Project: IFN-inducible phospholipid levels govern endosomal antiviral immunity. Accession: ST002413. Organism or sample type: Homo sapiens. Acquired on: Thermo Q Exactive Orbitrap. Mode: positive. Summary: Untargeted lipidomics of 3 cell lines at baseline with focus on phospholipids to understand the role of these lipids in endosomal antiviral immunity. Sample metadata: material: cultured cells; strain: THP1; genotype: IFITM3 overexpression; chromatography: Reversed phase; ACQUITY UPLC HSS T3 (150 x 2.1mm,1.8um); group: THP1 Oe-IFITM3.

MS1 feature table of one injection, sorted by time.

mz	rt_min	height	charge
591.5345	9.12	2.4e5	1
1244.7839	9.12	1.1e5	1
369.3362	9.12	1.1e5	1
822.6215	9.12	8.4e4	1
736.4908	9.12	7.2e4	1
723.5408	9.14	1.4e5	1
760.5486	9.14	3.9e4	1
641.5495	9.14	2.0e4	-
141.0916	9.14	1.4e4	-
742.5376	9.14	2.7e5	1
823.5687	9.14	2.3e5	1
762.5744	9.14	2.3e5	1
563.5396	9.14	1.6e5	1
933.5439	9.14	1.4e5	1
804.5529	9.14	1.0e5	1
845.5514	9.14	5.9e4	1
736.5270	9.14	4.8e4	1
608.4649	9.14	4.8e4	-
366.1395	9.14	4.1e4	-
947.4994	9.14	4.1e4	-
717.5259	9.14	3.8e4	-
262.9815	9.14	1.8e4	-
197.0220	9.14	1.5e4	-
479.3707	9.17	9.8e4	1
806.4925	9.17	4.4e4	1
441.3940	9.17	4.3e4	-
897.5827	9.17	3.3e4	-
458.4204	9.17	1.8e4	-
219.0300	9.17	1.9e5	-
439.3782	9.17	6.3e4	-
835.5286	9.17	2.0e4	-
249.2432	9.17	2.0e4	-
810.5255	9.19	3.3e5	1
726.5041	9.19	2.9e5	1
894.6055	9.19	1.3e5	1
617.5503	9.19	1.1e5	1
860.5400	9.19	1.1e5	1
716.5225	9.19	8.2e4	-
159.0188	9.19	7.6e4	-
832.5078	9.19	6.1e4	1
463.3764	9.19	5.9e4	-
827.6629	9.19	5.8e4	1
877.5787	9.19	5.1e4	-
764.5813	9.19	5.0e4	-
899.5604	9.19	4.6e4	1
386.3991	9.19	3.8e4	-
132.1435	9.19	3.5e4	-
485.3591	9.19	3.2e4	-
742.4804	9.19	2.7e4	-
826.4947	9.19	2.6e4	-
845.4632	9.19	2.5e4	-
238.0358	9.19	2.4e4	-
811.4820	9.19	2.4e4	-
306.2039	9.19	2.0e4	-
219.0905	9.20	1.4e5	-
722.5096	9.20	1.4e5	1
677.5589	9.20	8.4e4	1
776.5182	9.20	3.5e4	-
160.1696	9.20	2.2e4	-
819.4481	9.20	1.9e4	-
613.5554	9.22	1.2e5	1
849.5840	9.22	8.1e4	1
748.5255	9.22	5.7e4	1
515.0078	9.22	3.0e4	-
566.4178	9.22	3.0e4	-
672.5413	9.22	2.3e4	-
873.5845	9.23	2.1e5	1
579.5349	9.23	9.7e4	1
856.5907	9.23	6.9e4	1
895.5670	9.23	6.8e4	-
708.5547	9.23	6.2e4	1
589.5551	9.23	5.2e4	1
871.5651	9.23	3.0e4	-
800.5827	9.23	2.7e4	1
899.6003	9.25	1.3e5	1
738.5424	9.25	1.1e5	1
639.5706	9.25	1.1e5	1
915.5956	9.25	1.0e5	-
927.5317	9.25	8.9e4	1
937.5782	9.25	8.8e4	1
916.6284	9.25	5.6e4	-
946.4985	9.25	5.4e4	-
632.5593	9.25	4.8e4	-
707.5332	9.25	4.7e4	-
242.2841	9.25	4.4e4	-
279.1478	9.25	3.8e4	-
945.4995	9.25	3.7e4	-
254.9826	9.25	3.3e4	-
674.5116	9.25	2.9e4	-
878.5810	9.25	2.3e4	-
145.1335	9.25	1.7e4	-
155.1004	9.25	1.5e4	-
932.6216	9.26	3.4e5	1
655.5657	9.26	2.0e5	1
736.5847	9.26	1.7e5	1
341.3049	9.26	9.2e4	-
734.5709	9.26	6.8e4	1
792.5519	9.26	6.7e4	-
260.1169	9.26	6.3e4	-
746.5085	9.26	6.3e4	-
